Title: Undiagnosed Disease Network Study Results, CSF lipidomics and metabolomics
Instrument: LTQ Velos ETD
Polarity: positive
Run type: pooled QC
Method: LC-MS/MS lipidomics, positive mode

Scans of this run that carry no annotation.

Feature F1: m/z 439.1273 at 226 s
Peak m/z	194.984	283.052	313.106	383.029	421.129
norm. int.	659	70	999	357	35

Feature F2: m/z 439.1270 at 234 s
Peak m/z	195.008	283.016	313.090	382.989	421.131
norm. int.	857	70	999	430	38

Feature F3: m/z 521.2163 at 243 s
Peak m/z	211.145	237.244	256.070	334.186	382.666	401.263	430.871	436.333	460.898	463.075	464.244	478.094	479.143	485.224	502.571	503.306	504.365	511.874
norm. int.	491	645	185	185	215	323	158	215	406	779	156	162	240	331	428	881	999	191

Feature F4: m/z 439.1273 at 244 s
Peak m/z	194.998	283.082	313.102	383.023
norm. int.	738	73	999	346

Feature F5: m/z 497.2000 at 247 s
Peak m/z	127.015	179.047	181.026	182.029	195.042	196.045	197.046	284.112	313.119	314.123	315.125	369.182	370.185	371.188	439.128	440.131	441.133	497.196
norm. int.	96	76	224	95	639	319	218	97	146	309	204	201	516	516	161	808	999	802

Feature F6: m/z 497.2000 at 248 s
Peak m/z	195.018	370.165	371.145	439.350	440.187	441.038
norm. int.	35	93	49	276	999	659

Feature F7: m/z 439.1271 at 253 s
Peak m/z	195.015	283.063	313.131	383.049
norm. int.	707	73	999	359

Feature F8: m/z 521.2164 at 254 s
Peak m/z	245.090	398.126	400.389	401.307	419.216	445.161	447.377	454.034	461.136	463.097	464.027	475.260	485.047	489.220	502.500	503.321	504.296	512.658
norm. int.	176	156	127	160	126	190	158	271	999	587	149	133	237	497	674	622	736	324

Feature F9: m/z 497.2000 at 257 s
Peak m/z	127.015	165.031	181.026	182.029	195.042	196.045	197.046	284.113	313.120	314.123	315.125	369.182	370.186	371.188	439.128	440.131	441.133	497.196
norm. int.	95	86	253	93	817	382	260	114	177	345	202	200	570	527	175	938	999	819

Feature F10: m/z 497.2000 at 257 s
Peak m/z	195.035	370.170	371.147	439.186	440.112	441.020
norm. int.	37	100	46	208	999	598

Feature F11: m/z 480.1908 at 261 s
Peak m/z	149.036	179.047	180.040	180.052	275.008	351.040	369.183	407.102	423.133	424.132	463.164	480.194
norm. int.	40	999	178	100	38	36	59	295	160	145	497	210

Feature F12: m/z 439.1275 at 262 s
Peak m/z	195.017	283.109	313.088	383.048
norm. int.	569	79	999	309
